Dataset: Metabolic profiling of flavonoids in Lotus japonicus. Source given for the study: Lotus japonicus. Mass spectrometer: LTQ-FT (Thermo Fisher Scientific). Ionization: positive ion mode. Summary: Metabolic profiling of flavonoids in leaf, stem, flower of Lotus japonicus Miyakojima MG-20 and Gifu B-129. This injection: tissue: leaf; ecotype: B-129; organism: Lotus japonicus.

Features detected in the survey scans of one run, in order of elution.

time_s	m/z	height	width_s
2122	927.2223	6.5e4	22
2124	319.0787	4.5e4	8
2124	637.1505	3.9e4	23
2124	631.1333	3.9e4	19
2125	615.1681	1.3e5	14
2125	655.0996	8.2e4	19
2126	647.1058	9.2e4	21
2126	814.9872	2.9e4	16
2133	599.1968	8.7e4	9
2137	271.1878	3.0e4	11
2137	610.2127	9.2e4	13
2137	503.1909	6.2e4	10
2138	575.1757	6.0e4	11
2138	538.2281	4.6e4	10
2140	703.1478	3.1e4	10
2141	681.1657	1.9e5	9
2142	605.1863	6.9e4	12
2143	640.2233	1.1e5	12
2143	645.1787	6.1e4	12
2144	1070.9672	3.0e4	8
2144	670.2339	3.0e4	10
2146	999.6368	2.9e4	11
2160	827.2598	1.5e5	11
2160	849.2415	6.0e4	11
2160	321.1079	3.3e4	8
2164	610.2127	3.7e4	11
2172	565.1549	3.7e4	9
2180	492.2438	7.8e4	12
2182	497.1991	7.1e4	12
2183	319.0786	7.3e4	6
2183	314.1232	3.5e4	6
2184	349.0893	4.4e4	12
2185	657.1754	6.3e4	10
2185	707.1269	3.9e4	9
2186	609.2803	2.3e5	105
2186	327.1073	1.5e5	11
2186	645.1787	6.8e4	14
2186	677.1162	6.1e4	14
2186	672.1807	4.4e4	8
2186	685.1101	3.6e4	15
2186	675.1892	3.5e4	11
2187	1019.2653	3.2e4	8
2187	715.1207	2.9e4	11
2188	642.1702	5.8e4	13
2188	610.2128	4.9e4	16
2188	297.0966	4.7e4	6
2188	494.1255	3.4e4	12
2189	319.0787	8.9e4	14
2191	810.4141	1.4e5	449
2192	627.1651	5.7e4	10
2192	376.0380	4.0e4	72
2192	479.1202	3.4e4	14
2195	297.0968	1.4e5	10
2195	647.1056	9.8e4	10
2195	615.1681	8.9e4	16
2195	612.1597	5.8e4	7
2195	655.0996	5.4e4	9
2196	631.1333	5.9e4	10
2196	1027.3644	5.6e4	10
2196	464.1151	5.3e4	8
2197	927.2224	4.5e4	8
2199	897.2415	5.0e4	5
2199	1209.2956	3.4e4	3
2201	1180.3193	1.3e5	22
2201	579.1891	4.2e4	9
2204	726.2321	1.6e5	14
2204	376.0381	4.5e4	38
2204	1158.3373	3.0e4	18
2204	579.1700	1.2e7	14
2204	289.5855	1.3e6	14
2204	433.1129	8.4e5	15
2204	289.5829	3.8e5	16
2204	580.1629	3.1e5	15
2204	871.2865	9.6e4	13
2204	216.5569	5.0e4	14
2205	433.1064	1.1e5	15
2205	1181.3218	5.3e4	22
2206	725.2287	4.4e5	15
2206	601.1528	1.3e5	25
2206	1017.3440	4.2e4	12
2206	287.0549	3.3e4	11
2206	762.5999	3.0e4	12
2207	216.5563	4.1e4	9
2208	1157.3338	4.5e4	19
2210	727.2351	3.6e4	14
2211	290.0874	1.8e5	8
2212	814.9878	4.2e4	19
2215	1179.3158	2.2e5	22
2215	1176.3078	3.2e4	9
2217	887.2261	4.8e4	11
2218	610.2130	2.9e4	9
2220	949.2605	4.5e4	8
2222	271.1879	3.2e4	50
2224	605.1863	2.9e4	12
2230	800.2602	5.1e4	10
2240	853.3663	3.2e4	6
2240	775.9703	2.9e4	11
2240	776.0614	2.9e4	12
2244	376.0379	3.7e4	22
2244	637.2698	2.9e4	10
2247	721.2334	2.0e5	9
2248	756.2705	2.1e5	10
2248	761.2259	9.9e4	10
2248	640.2233	5.9e4	12
2248	645.1787	4.0e4	11
2248	605.1863	3.4e4	11
2261	327.1072	1.2e5	6
2261	691.1548	3.9e4	10
2262	707.1272	6.0e4	10
2262	675.1896	4.1e4	10
2262	715.1213	4.0e4	9
2263	349.0894	5.1e4	10
2264	766.2157	4.8e4	8
2265	863.2577	7.6e5	12
2265	431.6297	6.1e4	12
2265	280.7587	3.0e4	9
2265	431.6241	2.9e4	12
2266	841.2748	4.3e6	10
2266	420.6383	4.5e5	9
2266	433.1130	2.2e5	10
2266	280.4248	1.1e5	9
2266	280.4267	1.1e5	9
2266	280.4285	7.2e4	10
2266	210.3193	5.1e4	8
2266	1205.3230	4.5e4	9
2266	603.1654	4.1e4	13
2267	420.6330	1.7e5	9
2267	433.1062	3.2e4	8
2267	879.2321	3.2e4	11
2267	235.1804	3.0e4	36
2268	860.2494	4.1e4	10
2268	378.0351	4.0e4	113
2268	594.1819	3.4e4	15
2270	210.3202	3.3e4	4
2291	919.2493	3.8e4	8
2299	1125.6831	4.2e4	119
2299	624.1921	3.2e4	13
2306	533.2203	6.8e4	10
2306	528.2649	5.2e4	10
2314	376.0380	4.4e4	83
2315	271.1878	2.9e4	30
2319	968.2198	6.2e4	20
2320	967.9335	9.2e4	20
2320	968.0767	8.4e4	21
2322	884.2811	2.0e5	8
2322	906.2630	4.3e4	9
2322	968.5064	3.1e4	20
2324	847.0679	1.9e5	22
2324	847.1933	1.7e5	22
2324	846.8174	8.7e4	21
2324	847.5692	5.5e4	23
2324	657.2363	3.0e4	10
2324	271.1878	2.9e4	17
2325	635.2545	6.2e4	9
2325	967.6470	3.9e4	21
2326	846.9427	1.3e5	23
2326	967.7903	7.0e4	23
2326	968.3635	4.3e4	18
2326	1128.9205	3.0e4	16
2327	847.3186	1.2e5	23
2327	1129.0875	3.7e4	20
2329	667.2972	2.9e5	10
2329	689.2792	9.8e4	10
2333	879.1287	4.6e4	18
2333	615.0431	3.6e4	15
2333	440.0682	3.0e4	16
2334	629.1839	1.8e5	12
2334	580.0973	1.1e5	14
2334	559.1809	7.5e4	11
2335	624.2285	3.1e5	11
2335	720.1263	3.8e4	12
2336	589.1914	3.7e5	11
2338	853.1841	4.4e4	12
2338	583.1057	3.1e4	15
2339	519.2072	2.1e5	14
2339	861.1784	3.3e4	12
2340	559.1389	3.4e4	10
2342	926.2740	1.1e5	12
2343	536.2336	2.1e5	13
2343	541.1890	1.9e5	14
2344	501.1966	3.6e4	15
2345	853.2754	1.6e5	8
2345	670.2915	1.1e5	11
2345	376.0380	4.6e4	50
2345	675.2469	4.4e4	11
2345	875.2575	4.1e4	8
2346	635.2544	1.1e5	11
2349	536.2635	4.2e4	8
2350	652.2809	2.9e5	9
2350	657.2363	1.5e5	8
2356	378.0350	4.0e4	41
2358	689.2789	6.2e4	9
2358	667.2970	2.2e5	10
2361	578.1502	6.9e4	12
2361	583.1056	6.7e4	13
2361	720.1262	4.0e4	10
2361	895.1003	2.9e4	13
2362	580.0972	1.2e5	14
2362	879.1284	7.9e4	19
2362	615.0430	4.7e4	15
